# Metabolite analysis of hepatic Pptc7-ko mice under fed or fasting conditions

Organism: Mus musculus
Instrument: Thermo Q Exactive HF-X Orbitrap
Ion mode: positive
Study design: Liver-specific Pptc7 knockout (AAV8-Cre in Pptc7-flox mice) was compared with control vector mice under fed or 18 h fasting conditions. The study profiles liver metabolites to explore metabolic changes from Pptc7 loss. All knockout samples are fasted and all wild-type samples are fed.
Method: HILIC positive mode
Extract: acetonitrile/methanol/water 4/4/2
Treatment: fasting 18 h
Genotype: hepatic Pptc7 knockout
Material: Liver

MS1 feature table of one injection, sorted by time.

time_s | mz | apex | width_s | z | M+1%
2 | 128.1069 | 5.8e5 | 28 | - | -
2 | 130.0861 | 2.9e5 | 27 | - | -
3 | 123.0553 | 1.0e6 | 21 | - | -
3 | 147.0761 | 3.4e5 | 28 | - | -
3 | 141.9126 | 3.3e5 | 27 | - | -
4 | 142.1224 | 5.5e5 | 28 | - | -
4 | 160.0965 | 3.8e5 | 28 | - | -
4 | 104.1072 | 1.6e6 | 34 | - | -
4 | 118.0863 | 1.4e6 | 28 | - | -
4 | 125.0709 | 6.8e5 | 26 | - | -
4 | 158.0961 | 3.7e5 | 28 | - | -
5 | 148.9931 | 2.9e6 | 26 | - | -
5 | 123.9407 | 2.5e6 | 28 | - | -
5 | 146.0186 | 2.2e6 | 28 | - | -
5 | 166.0972 | 6.2e5 | 25 | 1 | 11
5 | 122.0964 | 5.6e5 | 28 | - | -
5 | 165.1132 | 5.1e5 | 28 | - | -
5 | 164.9670 | 4.4e5 | 28 | - | -
5 | 233.9705 | 4.2e5 | 25 | - | -
5 | 190.0195 | 3.6e5 | 25 | - | -
9 | 146.1173 | 2.8e5 | 26 | - | -
9 | 143.0813 | 3.5e5 | 26 | - | -
12 | 99.0556 | 9.3e5 | 21 | - | -
13 | 139.9144 | 2.1e6 | 30 | - | -
15 | 686.4376 | 1.8e6 | 28 | - | -
15 | 701.4081 | 1.3e6 | 28 | - | -
16 | 165.0506 | 4.3e5 | 28 | - | -
20 | 136.9399 | 8.9e5 | 28 | - | -
23 | 123.0553 | 9.2e5 | 7 | - | -
23 | 687.4410 | 4.3e5 | 27 | - | -
23 | 702.4114 | 6.2e5 | 28 | - | -
25 | 475.2964 | 1.7e6 | 3 | - | -
25 | 694.4944 | 8.9e5 | 27 | 1 | 46
26 | 138.1275 | 1.5e6 | 35 | - | -
27 | 415.2105 | 2.0e6 | 27 | - | -
27 | 708.5103 | 1.4e6 | 27 | 1 | 47
27 | 504.3211 | 1.2e6 | 3 | - | -
27 | 721.5053 | 1.1e6 | 28 | - | -
27 | 944.7674 | 1.0e6 | 3 | 1 | 66
27 | 639.4948 | 3.6e6 | 2 | 1 | 49
27 | 684.5533 | 3.6e6 | 2 | 1 | 40
27 | 680.4789 | 3.6e6 | 9 | - | -
27 | 687.4943 | 3.5e6 | 2 | 1 | 46
27 | 658.5388 | 3.3e6 | 2 | - | -
27 | 896.7675 | 3.0e6 | 2 | 1 | 55
27 | 934.6380 | 2.9e6 | 2 | 1 | 66
27 | 898.7826 | 2.8e6 | 2 | 1 | 62
27 | 641.5105 | 2.8e6 | 2 | 1 | 39
27 | 144.9819 | 2.7e6 | 29 | - | -
27 | 615.4959 | 2.6e6 | 2 | 1 | 38
27 | 636.5541 | 2.4e6 | 2 | - | -
27 | 730.5386 | 2.4e6 | 2 | 1 | 43
27 | 874.7821 | 2.4e6 | 4 | 1 | 63
27 | 339.2886 | 2.2e6 | 2 | - | -
27 | 920.7671 | 2.1e6 | 3 | 1 | 58
27 | 870.7522 | 2.1e6 | 2 | 1 | 60
27 | 269.2257 | 1.8e6 | 2 | - | -
27 | 689.5092 | 1.7e6 | 2 | 1 | 44
27 | 665.5103 | 1.7e6 | 2 | - | -
27 | 894.7521 | 1.4e6 | 3 | 1 | 76
27 | 313.2729 | 1.4e6 | 2 | - | -
27 | 610.5394 | 1.4e6 | 2 | - | -
27 | 922.7803 | 1.4e6 | 2 | 1 | 54
27 | 599.5020 | 1.3e6 | 2 | - | -
27 | 601.5180 | 1.3e6 | 2 | - | -
27 | 146.9800 | 1.2e6 | 29 | - | -
27 | 613.4806 | 1.2e6 | 2 | 1 | 64
27 | 946.7821 | 1.1e6 | 3 | 1 | 72
27 | 868.7369 | 1.0e6 | 2 | 1 | 56
27 | 637.4784 | 1.0e6 | 2 | - | -
27 | 918.7518 | 1.0e6 | 3 | - | -
27 | 575.5038 | 9.8e5 | 2 | - | -
27 | 844.7366 | 9.4e5 | 2 | - | -
27 | 846.7515 | 9.3e5 | 2 | - | -
27 | 607.3905 | 6.6e5 | 3 | - | -
27 | 877.7235 | 6.6e5 | 2 | - | -
27 | 408.3675 | 6.0e5 | 2 | - | -
27 | 848.7673 | 5.8e5 | 2 | - | -
28 | 429.3718 | 2.6e6 | 2 | - | -
28 | 234.1141 | 2.0e6 | 4 | - | -
28 | 380.3362 | 1.2e6 | 2 | - | -
28 | 385.2921 | 1.2e6 | 2 | - | -
28 | 452.3938 | 5.7e5 | 2 | - | -
28 | 336.3109 | 3.5e6 | 2 | - | -
28 | 259.1686 | 1.9e6 | 3 | - | -
28 | 130.1589 | 1.8e6 | 5 | - | -
28 | 164.0194 | 1.7e6 | 3 | - | -
29 | 391.3823 | 3.3e6 | 3 | - | -
29 | 392.7737 | 3.0e6 | 3 | - | -
29 | 361.2342 | 2.3e6 | 3 | - | -
29 | 277.1275 | 2.1e6 | 2 | - | -
29 | 292.2013 | 1.8e6 | 3 | - | -
29 | 96.1559 | 1.6e6 | 3 | - | -
29 | 435.3308 | 1.5e6 | 6 | - | -
29 | 628.6015 | 1.4e6 | 2 | - | -
29 | 444.2955 | 1.4e6 | 5 | - | -
30 | 395.2030 | 3.7e6 | 3 | - | -
30 | 375.7952 | 2.4e6 | 3 | - | -
30 | 390.2743 | 1.8e6 | 3 | - | -
30 | 133.1010 | 1.7e6 | 5 | - | -
30 | 299.1092 | 1.7e6 | 2 | - | -
30 | 172.0787 | 1.4e6 | 6 | - | -
30 | 96.1576 | 1.4e6 | 3 | - | -
30 | 212.0946 | 1.3e6 | 8 | - | -
30 | 413.3223 | 3.3e6 | 3 | - | -
30 | 178.0316 | 2.8e6 | 3 | - | -
30 | 335.2933 | 2.8e6 | 3 | - | -
30 | 366.2845 | 2.0e6 | 3 | - | -
30 | 446.2792 | 1.7e6 | 4 | - | -
30 | 132.0475 | 1.4e6 | 7 | - | -
30 | 461.3477 | 1.2e6 | 5 | - | -
31 | 449.3472 | 3.4e6 | 6 | 1 | 35
31 | 363.3095 | 2.6e6 | 3 | - | -
31 | 370.3311 | 1.6e6 | 3 | - | -
31 | 194.0089 | 3.6e6 | 5 | - | -
31 | 438.3782 | 3.5e6 | 2 | - | -
31 | 270.2421 | 3.0e6 | 3 | - | -
31 | 236.1176 | 2.5e6 | 2 | - | -
31 | 103.0544 | 2.4e6 | 2 | - | -
31 | 144.0805 | 2.3e6 | 3 | - | -
31 | 83.0494 | 2.1e6 | 4 | - | -
31 | 550.2648 | 2.0e6 | 3 | - | -
31 | 528.2693 | 1.8e6 | 3 | - | -
31 | 98.7538 | 1.3e6 | 3 | - | -
31 | 235.1477 | 1.3e6 | 3 | - | -
31 | 505.4109 | 9.6e5 | 4 | - | -
32 | 482.3682 | 3.6e6 | 2 | - | -
32 | 106.0653 | 3.4e6 | 2 | - | -
32 | 104.0622 | 3.1e6 | 3 | - | -
32 | 481.2196 | 2.8e6 | 2 | - | -
32 | 413.1946 | 2.4e6 | 3 | - | -
32 | 456.2162 | 2.3e6 | 2 | - | -
32 | 258.2059 | 2.3e6 | 2 | - | -
32 | 111.0442 | 2.1e6 | 3 | - | -
32 | 279.1221 | 1.8e6 | 3 | - | -
32 | 962.5010 | 1.3e6 | 2 | - | -
32 | 115.0543 | 1.2e6 | 3 | - | -
32 | 69.0340 | 1.1e6 | 2 | - | -
32 | 239.2112 | 2.9e6 | 2 | - | -
32 | 134.0962 | 2.4e6 | 3 | - | -
32 | 409.1620 | 1.4e6 | 2 | - | -
32 | 171.1489 | 1.3e6 | 2 | - | -
33 | 214.1797 | 1.8e6 | 3 | - | -
33 | 254.2472 | 1.8e6 | 5 | - | -
33 | 123.0804 | 1.4e6 | 3 | - | -
33 | 146.9800 | 7.8e5 | 3 | - | -
33 | 80.0499 | 5.4e5 | 3 | - | -
33 | 569.2289 | 2.0e6 | 11 | - | -
33 | 200.1641 | 1.8e6 | 3 | - | -
34 | 570.4568 | 3.4e6 | 2 | - | -
34 | 488.2993 | 1.6e6 | 3 | - | -
34 | 112.0758 | 1.5e6 | 2 | - | -
34 | 887.5630 | 3.5e6 | 4 | 1 | 43
34 | 512.3387 | 3.2e6 | 2 | - | -
34 | 918.5966 | 3.2e6 | 2 | 1 | 51
34 | 855.0765 | 3.1e6 | 2 | - | -
34 | 830.5445 | 3.1e6 | 2 | - | -
34 | 361.2730 | 3.0e6 | 3 | 1 | 28
34 | 575.5026 | 2.6e6 | 2 | - | -
34 | 603.5337 | 2.5e6 | 2 | 1 | 44
34 | 898.6005 | 2.5e6 | 2 | - | -
34 | 198.1850 | 2.3e6 | 2 | - | -
34 | 431.2055 | 2.2e6 | 2 | - | -
34 | 429.2481 | 2.0e6 | 2 | - | -
34 | 811.0508 | 2.0e6 | 2 | - | -
34 | 300.2890 | 1.9e6 | 3 | - | -
34 | 122.0964 | 1.9e6 | 4 | - | -
34 | 212.1642 | 1.8e6 | 3 | - | -
34 | 840.5596 | 1.4e6 | 2 | - | -
34 | 601.5180 | 1.3e6 | 5 | 1 | 28
34 | 821.5307 | 1.1e6 | 2 | - | -
34 | 347.2212 | 9.9e5 | 3 | - | -
34 | 511.2298 | 8.5e5 | 4 | - | -
34 | 109.1014 | 7.8e5 | 3 | - | -
34 | 178.0318 | 5.7e5 | 2 | - | -
35 | 482.2934 | 3.6e6 | 2 | - | -
35 | 599.5023 | 3.0e6 | 4 | - | -
35 | 478.2612 | 2.3e6 | 2 | - | -
35 | 250.1104 | 1.7e6 | 2 | - | -
35 | 226.0562 | 9.0e5 | 2 | - | -
35 | 522.2853 | 7.2e5 | 3 | - | -
35 | 256.1749 | 3.6e6 | 5 | - | -
35 | 536.2644 | 3.1e6 | 4 | - | -
35 | 521.2559 | 3.0e6 | 3 | 1 | 29
35 | 327.2006 | 2.9e6 | 4 | - | -
35 | 365.1564 | 2.8e6 | 5 | 1 | 16
35 | 623.5023 | 2.5e6 | 3 | - | -
35 | 299.1484 | 2.4e6 | 3 | - | -
35 | 453.2074 | 2.0e6 | 3 | - | -
35 | 409.1829 | 1.8e6 | 3 | - | -
35 | 371.2267 | 1.3e6 | 3 | - | -
35 | 851.5426 | 1.3e6 | 5 | 2 | 71
35 | 829.5287 | 1.2e6 | 5 | 2 | 84
35 | 873.5555 | 1.1e6 | 3 | 2 | 89
35 | 748.5268 | 8.9e5 | 7 | 1 | 54
35 | 537.2306 | 6.3e5 | 2 | - | -
35 | 778.5368 | 5.6e5 | 6 | - | -
35 | 750.5404 | 4.4e5 | 6 | - | -
36 | 421.2583 | 3.5e6 | 6 | 1 | 12
36 | 613.3392 | 3.1e6 | 3 | 1 | 27
